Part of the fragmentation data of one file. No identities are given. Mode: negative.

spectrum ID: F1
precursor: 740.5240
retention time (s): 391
|m/z|I(rel)|
|-----|-----|
|740.5240|999|
END

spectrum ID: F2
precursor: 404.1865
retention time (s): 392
|m/z|I(rel)|
|-----|-----|
|404.1866|999|
END

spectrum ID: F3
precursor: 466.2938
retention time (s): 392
|m/z|I(rel)|
|-----|-----|
|466.2938|999|
END

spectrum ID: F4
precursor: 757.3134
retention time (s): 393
|m/z|I(rel)|
|-----|-----|
|757.3134|999|
END

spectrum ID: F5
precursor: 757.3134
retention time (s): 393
|m/z|I(rel)|
|-----|-----|
|336.1249|234|
|443.1388|171|
|468.1463|138|
|512.2091|409|
|688.2443|999|
|757.3141|541|
END

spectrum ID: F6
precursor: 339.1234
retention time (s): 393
|m/z|I(rel)|
|-----|-----|
|339.1235|999|
END

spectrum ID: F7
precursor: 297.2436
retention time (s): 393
|m/z|I(rel)|
|-----|-----|
|297.2436|999|
END

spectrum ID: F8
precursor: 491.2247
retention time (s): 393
|m/z|I(rel)|
|-----|-----|
|489.2185|999|
|491.2247|67|
END

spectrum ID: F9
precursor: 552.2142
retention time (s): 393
|m/z|I(rel)|
|-----|-----|
|61.9884|999|
|202.0788|122|
|489.2188|51|
END

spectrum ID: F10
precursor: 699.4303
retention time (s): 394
|m/z|I(rel)|
|-----|-----|
|202.0788|35|
|355.2353|29|
|636.4345|149|
|699.4300|999|
END

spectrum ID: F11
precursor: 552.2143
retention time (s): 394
|m/z|I(rel)|
|-----|-----|
|61.9885|999|
|175.0277|102|
|202.0788|80|
|489.2180|55|
|552.2218|130|
END

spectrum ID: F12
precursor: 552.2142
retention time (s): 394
|m/z|I(rel)|
|-----|-----|
|61.9885|999|
|202.0788|47|
|489.2188|59|
END

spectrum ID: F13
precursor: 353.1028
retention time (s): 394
|m/z|I(rel)|
|-----|-----|
|353.1028|999|
END

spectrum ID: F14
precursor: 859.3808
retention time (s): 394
|m/z|I(rel)|
|-----|-----|
|859.3810|999|
END

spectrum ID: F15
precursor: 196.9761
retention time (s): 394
|m/z|I(rel)|
|-----|-----|
|196.9761|999|
END

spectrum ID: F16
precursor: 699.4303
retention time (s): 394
|m/z|I(rel)|
|-----|-----|
|672.4114|462|
|673.4144|180|
|674.4091|169|
|675.4116|65|
|682.4401|285|
|683.4430|110|
|684.4460|27|
|699.4304|999|
END

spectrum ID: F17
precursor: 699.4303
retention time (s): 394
|m/z|I(rel)|
|-----|-----|
|202.0788|703|
|355.2346|283|
|511.3859|283|
|636.4347|999|
|699.4291|202|
END

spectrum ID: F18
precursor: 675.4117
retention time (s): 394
|m/z|I(rel)|
|-----|-----|
|672.4113|999|
|673.4144|358|
|675.4116|129|
END

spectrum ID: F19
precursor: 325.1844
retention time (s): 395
|m/z|I(rel)|
|-----|-----|
|202.0788|43|
|325.1848|999|
END

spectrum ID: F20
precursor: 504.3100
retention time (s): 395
|m/z|I(rel)|
|-----|-----|
|504.3099|999|
END

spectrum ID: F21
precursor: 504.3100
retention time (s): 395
|m/z|I(rel)|
|-----|-----|
|307.2643|716|
|504.3102|999|
END

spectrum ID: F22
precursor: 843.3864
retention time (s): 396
|m/z|I(rel)|
|-----|-----|
|843.3863|999|
END

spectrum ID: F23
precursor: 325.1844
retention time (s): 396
|m/z|I(rel)|
|-----|-----|
|325.1844|999|
END

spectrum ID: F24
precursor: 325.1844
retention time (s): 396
|m/z|I(rel)|
|-----|-----|
|202.0788|46|
|325.1846|999|
END

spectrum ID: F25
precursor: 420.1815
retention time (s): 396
|m/z|I(rel)|
|-----|-----|
|351.1113|93|
|362.1527|47|
|377.1766|92|
|420.1821|999|
END

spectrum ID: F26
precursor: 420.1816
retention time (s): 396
|m/z|I(rel)|
|-----|-----|
|420.1816|999|
END

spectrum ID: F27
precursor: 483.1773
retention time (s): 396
|m/z|I(rel)|
|-----|-----|
|483.1773|999|
END

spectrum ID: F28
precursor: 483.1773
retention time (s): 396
|m/z|I(rel)|
|-----|-----|
|202.0788|619|
|420.1822|999|
END

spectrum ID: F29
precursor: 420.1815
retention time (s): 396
|m/z|I(rel)|
|-----|-----|
|202.0788|76|
|308.1054|33|
|351.1112|93|
|362.1523|54|
|365.1266|37|
|377.1764|96|
|420.1819|999|
END

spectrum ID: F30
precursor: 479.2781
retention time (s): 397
|m/z|I(rel)|
|-----|-----|
|479.2781|999|
END
